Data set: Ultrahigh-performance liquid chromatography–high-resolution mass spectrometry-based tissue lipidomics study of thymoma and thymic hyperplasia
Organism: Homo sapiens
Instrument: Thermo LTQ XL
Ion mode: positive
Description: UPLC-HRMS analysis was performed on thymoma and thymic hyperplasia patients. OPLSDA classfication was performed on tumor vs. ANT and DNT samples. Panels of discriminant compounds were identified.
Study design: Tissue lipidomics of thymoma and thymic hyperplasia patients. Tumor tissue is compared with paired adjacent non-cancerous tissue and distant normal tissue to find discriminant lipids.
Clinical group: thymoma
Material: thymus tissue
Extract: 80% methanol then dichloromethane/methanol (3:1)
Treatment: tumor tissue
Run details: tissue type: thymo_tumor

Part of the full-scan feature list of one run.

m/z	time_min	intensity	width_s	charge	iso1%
648.610	15.01	1.3e4	8	-	-
648.667	15.01	9.7e3	6	-	-
648.584	15.01	7.7e3	6	-	-
880.712	15.03	2.4e4	7	1	44
718.594	15.03	1.1e4	38	-	-
630.616	15.04	7.4e4	6	1	40
670.608	15.04	3.2e4	6	1	37
560.574	15.04	3.0e4	7	1	35
974.746	15.04	2.4e4	6	1	61
623.643	15.04	2.4e4	21	1	34
721.714	15.04	1.3e4	7	1	56
894.690	15.04	1.3e4	7	1	52
818.659	15.04	1.0e4	7	1	68
649.651	15.04	9.7e3	8	-	-
196.832	15.06	1.0e4	6	-	-
198.720	15.06	7.7e3	8	-	-
674.641	15.08	1.4e4	7	1	35
896.706	15.08	1.1e4	10	1	50
565.563	15.08	7.2e3	8	-	-
667.669	15.09	4.5e4	6	1	45
885.659	15.09	1.9e4	6	1	55
837.677	15.09	1.5e4	8	1	40
604.600	15.09	8.8e3	7	-	-
611.643	15.11	8.4e4	6	1	26
523.554	15.11	3.8e4	5	1	26
710.626	15.11	2.7e4	8	1	45
736.642	15.11	1.9e4	10	1	39
682.595	15.11	1.8e4	9	1	45
815.729	15.11	1.2e4	9	1	57
708.611	15.11	1.0e4	11	1	52
198.723	15.11	7.3e3	8	-	-
266.284	15.13	3.8e4	7	1	13
663.674	15.14	8.4e4	9	1	32
828.644	15.14	1.9e4	7	1	48
1038.062	15.14	1.2e4	6	1	73
294.315	15.14	9.8e3	10	-	-
1064.080	15.16	5.5e4	7	1	72
805.809	15.16	3.1e4	9	1	58
575.585	15.16	1.8e4	7	1	36
196.834	15.16	1.2e4	11	-	-
533.529	15.16	8.4e3	16	-	-
665.689	15.18	2.8e4	10	1	39
643.632	15.18	8.9e3	61	-	-
592.600	15.18	8.9e3	8	-	-
676.620	15.18	7.8e3	8	1	41
1090.094	15.18	7.3e3	7	1	79
934.288	15.19	4.2e4	5	1	76
802.629	15.19	3.0e4	7	1	40
100.697	15.19	2.8e4	5	-	-
838.708	15.19	1.0e4	8	-	-
689.688	15.19	7.4e3	14	1	44
100.808	15.21	2.3e4	4	-	-
100.919	15.21	1.7e4	4	-	-
536.435	15.23	2.5e4	9	1	41
559.554	15.23	9.6e3	5	1	46
650.642	15.24	4.8e4	7	1	43
794.683	15.24	1.1e4	19	-	-
695.699	15.24	1.1e4	7	-	-
620.632	15.24	8.6e3	6	1	55
267.982	15.26	1.2e4	104	-	-
597.599	15.26	1.1e4	59	-	-
560.574	15.28	5.6e4	7	1	34
103.111	15.29	7.6e4	19	-	-
577.601	15.29	7.8e3	7	-	-
132.101	15.31	9.2e4	99	-	-
662.642	15.31	1.4e4	13	1	45
906.728	15.31	1.3e4	8	1	54
817.713	15.31	1.2e4	5	1	45
932.788	15.31	1.0e4	20	-	-
874.650	15.31	7.4e3	8	1	45
830.697	15.33	7.1e4	7	1	47
596.595	15.33	3.0e4	58	-	-
822.714	15.33	8.4e3	39	-	-
668.652	15.33	7.6e3	18	1	38
856.712	15.35	2.2e4	8	1	50
100.111	15.35	1.6e4	64	-	-
813.680	15.35	1.4e4	25	-	-
715.584	15.35	1.1e4	27	1	52
102.125	15.35	9.2e3	5	-	-
904.756	15.35	7.7e3	16	-	-
636.627	15.36	4.4e4	6	1	29
880.712	15.36	2.8e4	7	1	51
829.712	15.36	1.3e4	13	-	-
933.790	15.36	7.3e3	17	-	-
958.803	15.36	7.2e3	17	1	73
760.642	15.38	2.3e4	19	1	58
804.680	15.38	1.3e4	6	1	32
223.148	15.38	8.5e3	60	-	-
681.684	15.38	7.5e3	6	-	-
103.111	15.40	7.8e4	12	-	-
668.617	15.40	2.0e4	8	1	37
694.631	15.40	1.2e4	7	1	45
914.777	15.40	1.1e4	36	1	72
696.647	15.40	9.8e3	7	1	41
695.537	15.40	7.2e3	9	1	52
647.556	15.42	1.6e4	8	1	38
788.673	15.42	1.4e4	7	-	-
724.525	15.42	1.2e4	9	1	35
943.811	15.42	8.2e3	13	1	43
546.558	15.43	8.1e3	11	1	33
436.341	15.47	9.0e4	100	1	18
634.648	15.47	7.9e4	7	1	31
712.643	15.47	4.6e4	11	1	39
684.612	15.47	4.1e4	15	1	41
840.685	15.49	7.2e4	5	1	46
812.654	15.49	5.6e4	6	1	49
874.320	15.49	2.0e4	8	1	68
679.705	15.49	1.8e4	8	1	42
383.329	15.49	8.8e3	7	1	34
608.631	15.49	8.1e3	10	-	-
898.722	15.50	8.3e3	8	1	56
738.658	15.52	3.1e4	12	1	39
872.706	15.52	1.5e4	10	1	56
940.792	15.52	8.0e3	23	-	-
764.674	15.54	5.0e4	7	1	36
736.643	15.54	3.1e4	10	1	46
710.627	15.54	2.3e4	14	1	38
134.986	15.54	9.4e3	8	-	-
676.658	15.56	2.2e4	7	1	44
1008.306	15.57	3.8e4	5	1	90
744.651	15.57	2.0e4	15	-	-
108.921	15.57	1.6e4	4	-	-
695.700	15.61	2.7e4	7	1	41
699.593	15.61	2.0e4	9	1	44
889.765	15.61	7.5e3	21	-	-
725.689	15.63	1.1e4	9	1	51
1052.799	15.63	8.1e3	7	1	54
240.268	15.63	7.7e3	6	-	-
294.279	15.63	7.5e3	6	-	-
577.601	15.65	5.2e4	6	1	36
586.590	15.65	3.2e4	7	1	38
639.675	15.65	2.8e4	6	1	43
788.673	15.65	1.9e4	21	1	51
691.705	15.65	1.7e4	9	1	49
1005.796	15.65	1.2e4	8	1	71
791.692	15.65	1.2e4	16	-	-
745.654	15.65	9.5e3	13	-	-
934.804	15.65	7.4e3	23	-	-
322.346	15.65	7.3e3	8	-	-
762.658	15.66	1.6e4	15	1	48
551.586	15.66	1.2e4	6	1	39
830.659	15.66	9.5e3	6	1	68
1031.810	15.66	8.3e3	11	1	83
814.689	15.68	1.3e4	14	-	-
790.689	15.70	2.1e4	18	-	-
842.720	15.70	1.6e4	7	1	65
593.595	15.70	9.0e3	7	1	39
145.169	15.72	6.8e4	136	1	4
890.778	15.72	1.7e4	30	1	67
944.825	15.73	1.4e4	12	1	59
144.101	15.73	1.2e4	104	-	-
888.762	15.73	1.2e4	21	-	-
724.642	15.73	1.2e4	14	1	43
143.154	15.73	9.4e3	7	-	-
196.839	15.73	7.5e3	22	-	-
916.793	15.75	2.4e4	25	1	62
942.808	15.75	1.3e4	22	-	-
868.737	15.77	1.0e4	12	1	52
103.111	15.79	8.7e4	18	-	-
130.158	15.79	1.8e4	78	-	-
882.732	15.80	3.7e4	6	1	58
752.556	15.80	1.3e4	8	1	47
750.657	15.82	1.3e4	18	1	58
802.688	15.82	9.0e3	21	-	-
840.704	15.82	7.7e3	12	1	60
866.720	15.84	9.4e3	15	1	68
920.768	15.86	6.7e4	6	1	64
892.737	15.86	5.5e4	6	1	56
948.339	15.86	2.6e4	11	1	83
102.369	15.86	1.0e4	5	-	-
367.335	15.86	8.4e3	6	-	-
221.060	15.87	2.3e4	58	-	-
125.107	15.87	1.8e4	116	-	-
103.122	15.87	8.8e3	62	-	-
1082.324	15.89	2.3e4	5	1	96
740.674	15.91	5.4e4	8	1	45
712.643	15.91	4.9e4	10	1	39
776.673	15.93	9.3e3	15	1	47
946.841	15.93	9.2e3	14	1	60
738.659	15.94	6.9e4	8	1	37
864.762	15.94	1.0e4	33	-	-
918.809	15.96	2.4e4	16	1	68
196.838	15.96	7.6e3	6	-	-
324.216	15.98	7.7e4	89	1	13
892.793	15.98	1.5e4	16	1	53
114.065	15.98	1.1e4	126	-	-
870.735	15.98	8.6e3	7	-	-
1054.815	15.98	7.5e3	7	1	57
1033.826	16.00	1.4e4	10	1	78
946.783	16.02	1.9e4	7	1	52
920.824	16.02	1.2e4	16	1	57
1004.800	16.02	1.2e4	7	1	62
918.751	16.03	2.0e4	17	-	-
1030.816	16.03	7.4e3	8	1	70
790.690	16.05	8.2e4	14	1	39
1061.822	16.05	2.0e4	9	1	64
726.658	16.05	1.2e4	22	1	55
588.606	16.07	2.1e4	6	1	34
968.766	16.07	1.1e4	6	1	62
693.720	16.07	8.8e3	5	1	49
614.621	16.09	1.2e4	6	1	36
268.300	16.09	7.7e3	6	-	-
908.721	16.10	1.2e4	5	1	42
196.838	16.10	9.6e3	6	-	-
936.777	16.12	1.9e4	7	1	66
101.196	16.12	1.9e4	6	-	-
101.085	16.14	7.0e4	7	-	-
752.674	16.14	4.2e4	18	1	41
885.669	16.14	2.9e4	6	1	79
863.690	16.14	2.8e4	6	1	76
896.710	16.14	1.3e4	7	1	64
901.643	16.14	1.2e4	6	1	55
1037.822	16.14	8.8e3	7	1	59
924.741	16.14	8.5e3	8	1	44
1023.359	16.15	2.6e4	7	1	74
1022.358	16.15	2.5e4	8	-	-
899.706	16.15	1.4e4	8	1	56
783.767	16.15	1.3e4	8	1	55
196.839	16.15	1.1e4	4	-	-
915.680	16.15	9.7e3	6	1	43
1128.312	16.17	6.4e4	5	1	104
944.767	16.17	5.3e4	7	1	60
102.533	16.17	2.3e4	8	-	-
1157.344	16.17	2.0e4	6	1	70
1156.342	16.17	1.3e4	5	-	-
102.645	16.17	1.1e4	6	-	-
972.798	16.19	2.6e4	7	1	68
919.754	16.19	1.0e4	19	-	-
870.734	16.19	7.3e3	8	-	-
778.690	16.22	7.6e4	13	1	41
830.720	16.22	1.0e4	18	1	51
806.722	16.24	8.6e4	9	-	-
970.782	16.24	1.1e4	11	-	-
998.813	16.24	8.2e3	10	1	65
832.736	16.26	3.6e4	9	1	65
804.705	16.27	4.1e4	11	1	45
884.768	16.27	9.3e3	6	1	56
856.736	16.29	8.7e3	7	1	61
882.748	16.29	7.3e3	9	1	84
740.675	16.31	7.2e4	7	1	44
823.676	16.33	9.5e3	7	1	44
797.660	16.33	7.7e3	7	1	70
849.691	16.36	1.6e4	6	1	43
1068.346	16.41	5.3e4	7	1	92
794.705	16.41	1.1e4	9	-	-
196.837	16.41	1.1e4	17	-	-
102.869	16.43	6.6e4	8	-	-
901.721	16.43	4.1e4	8	1	50
785.784	16.43	3.9e4	9	1	52
830.841	16.43	1.7e4	8	1	49
1097.378	16.43	1.5e4	8	1	88
102.980	16.43	1.5e4	4	-	-
1096.375	16.43	1.3e4	7	-	-
897.808	16.43	1.0e4	10	-	-
952.829	16.44	1.8e4	6	1	64
856.857	16.44	9.1e3	12	-	-
820.718	16.44	7.9e3	10	-	-
875.707	16.46	2.2e4	9	1	66
972.797	16.46	1.9e4	12	1	86
917.696	16.46	1.4e4	10	1	79
891.681	16.46	1.2e4	8	1	48
898.827	16.46	1.2e4	8	1	47
924.768	16.46	1.1e4	9	-	-
898.748	16.46	1.0e4	5	-	-
897.722	16.46	8.9e3	9	-	-
811.799	16.48	2.5e4	10	1	51
896.812	16.48	2.1e4	8	1	59
870.792	16.48	1.8e4	9	1	44
898.740	16.48	9.8e3	8	-	-
754.690	16.49	5.0e4	14	1	35
974.814	16.49	4.0e4	7	1	57
102.309	16.49	1.2e4	5	-	-
714.616	16.54	1.7e4	6	1	52
886.784	16.56	5.6e4	6	1	53
884.768	16.56	5.4e4	7	1	57
976.829	16.58	4.8e4	8	1	69
912.798	16.58	2.5e4	7	1	64
927.736	16.58	1.1e4	6	1	70
105.759	16.58	8.0e3	4	-	-
860.768	16.59	5.8e4	9	1	52
102.533	16.59	4.0e4	6	-	-
102.645	16.59	2.4e4	6	-	-
105.648	16.59	1.8e4	5	-	-
1142.364	16.61	1.8e4	7	-	-
1143.365	16.63	2.1e4	7	1	86
1171.395	16.63	8.2e3	7	1	82
824.759	16.64	2.0e4	7	1	20
825.691	16.64	9.4e3	15	-	-
877.790	16.66	1.5e4	10	-	-
867.683	16.66	9.1e3	11	-	-
100.202	16.68	8.2e4	4	-	-
851.708	16.68	2.1e4	8	1	59
872.706	16.69	2.5e4	7	1	73
902.830	16.69	1.3e4	6	-	-
847.723	16.69	1.3e4	8	-	-
103.093	16.71	7.3e4	8	-	-
796.725	16.71	3.2e4	6	-	-
873.719	16.71	2.3e4	9	1	37
873.683	16.71	1.6e4	6	-	-
224.699	16.71	1.6e4	6	-	-
846.720	16.71	1.5e4	8	-	-
770.711	16.71	1.2e4	14	-	-
794.892	16.71	1.1e4	10	-	-
924.773	16.71	9.9e3	5	-	-
965.894	16.71	9.3e3	7	-	-
1000.828	16.71	8.7e3	25	-	-
225.202	16.71	8.0e3	8	-	-
930.823	16.71	7.6e3	6	-	-
877.722	16.72	6.7e4	8	1	57
893.696	16.72	2.3e4	7	1	64
218.195	16.72	1.9e4	7	2	21
919.710	16.72	1.7e4	9	1	86
429.287	16.72	1.1e4	6	-	-
218.446	16.72	1.1e4	7	-	-
618.172	16.72	9.3e3	6	-	-
224.950	16.72	9.3e3	6	-	-
855.745	16.72	8.7e3	7	-	-
813.815	16.74	4.8e4	8	1	62
903.736	16.74	4.8e4	9	1	67
196.838	16.74	2.6e4	10	-	-
100.313	16.74	1.9e4	8	-	-
955.847	16.74	1.6e4	8	1	47
273.493	16.74	1.5e4	10	-	-
198.725	16.74	1.5e4	10	-	-
198.727	16.74	1.3e4	6	-	-
898.658	16.74	1.2e4	7	-	-
228.195	16.74	9.9e3	5	-	-
787.799	16.74	9.7e3	8	1	54
957.865	16.74	8.3e3	6	-	-
898.757	16.75	5.0e4	3	-	-
690.616	16.75	2.2e4	6	1	43
901.773	16.75	1.5e4	5	-	-
858.873	16.75	1.3e4	7	1	41
198.720	16.77	1.0e4	7	-	-
888.791	16.77	1.0e4	5	-	-
910.782	16.77	8.8e3	10	-	-
265.195	16.77	7.2e3	44	-	-
130.158	16.83	1.5e4	13	-	-
137.045	16.83	7.6e3	18	-	-
978.845	16.85	6.1e4	8	1	63
976.829	16.85	4.1e4	9	1	56
141.113	16.85	7.2e3	9	-	-
102.757	16.86	4.6e4	12	-	-
102.869	16.86	2.6e4	8	-	-
912.798	16.86	1.9e4	9	1	58
105.872	16.86	1.5e4	6	-	-
324.216	16.88	6.4e4	11	-	-
436.341	16.88	5.4e4	13	-	-
716.631	16.88	1.3e4	8	-	-
929.753	16.88	9.9e3	11	1	81
940.830	16.88	9.8e3	7	1	66
1003.848	16.88	7.4e3	11	1	91
666.617	16.91	3.5e4	5	1	40
369.351	16.91	1.1e4	6	-	-
694.647	16.91	1.0e4	4	1	61
385.349	16.91	9.6e3	7	-	-
852.791	16.95	2.6e4	10	-	-
692.631	16.96	9.5e3	9	-	-
429.304	16.98	1.2e4	8	-	-
875.108	16.98	1.2e4	5	-	-
965.926	16.98	9.5e3	9	-	-
875.068	16.98	9.2e3	5	-	-
618.195	16.98	9.2e3	8	-	-
874.464	16.98	8.5e3	5	-	-
212.195	16.98	7.7e3	7	-	-
221.915	16.98	7.4e3	5	-	-
905.751	16.99	5.4e4	9	1	46
901.833	16.99	3.9e4	8	-	-
196.840	16.99	3.9e4	6	-	-
875.867	16.99	3.6e4	7	-	-
875.711	16.99	3.2e4	6	1	38
218.699	16.99	3.0e4	6	2	23
904.843	16.99	2.9e4	4	-	-
895.712	16.99	2.8e4	10	1	66
825.760	16.99	2.4e4	6	-	-
273.493	16.99	2.3e4	5	-	-
853.724	16.99	2.3e4	13	1	51
198.722	16.99	2.3e4	8	-	-
956.861	16.99	1.9e4	7	1	59
225.203	16.99	1.9e4	7	-	-
901.721	16.99	1.7e4	6	1	88
794.883	16.99	1.7e4	7	-	-
218.950	16.99	1.5e4	6	-	-
874.534	16.99	1.1e4	5	-	-
225.453	16.99	1.0e4	7	-	-
874.484	16.99	1.0e4	5	2	130
218.824	16.99	1.0e4	5	-	-
827.707	16.99	9.6e3	12	-	-
875.083	16.99	9.6e3	5	-	-
198.718	16.99	8.4e3	8	-	-
196.760	16.99	7.3e3	10	-	-
103.316	17.01	5.6e4	10	-	-
921.725	17.01	1.6e4	9	1	63
225.706	17.01	1.0e4	7	-	-
875.970	17.01	9.9e3	6	-	-
822.789	17.01	9.7e3	10	-	-
121.120	17.01	8.9e3	12	-	-
901.668	17.01	8.6e3	6	-	-
196.919	17.01	8.6e3	6	-	-
875.175	17.01	8.6e3	5	-	-
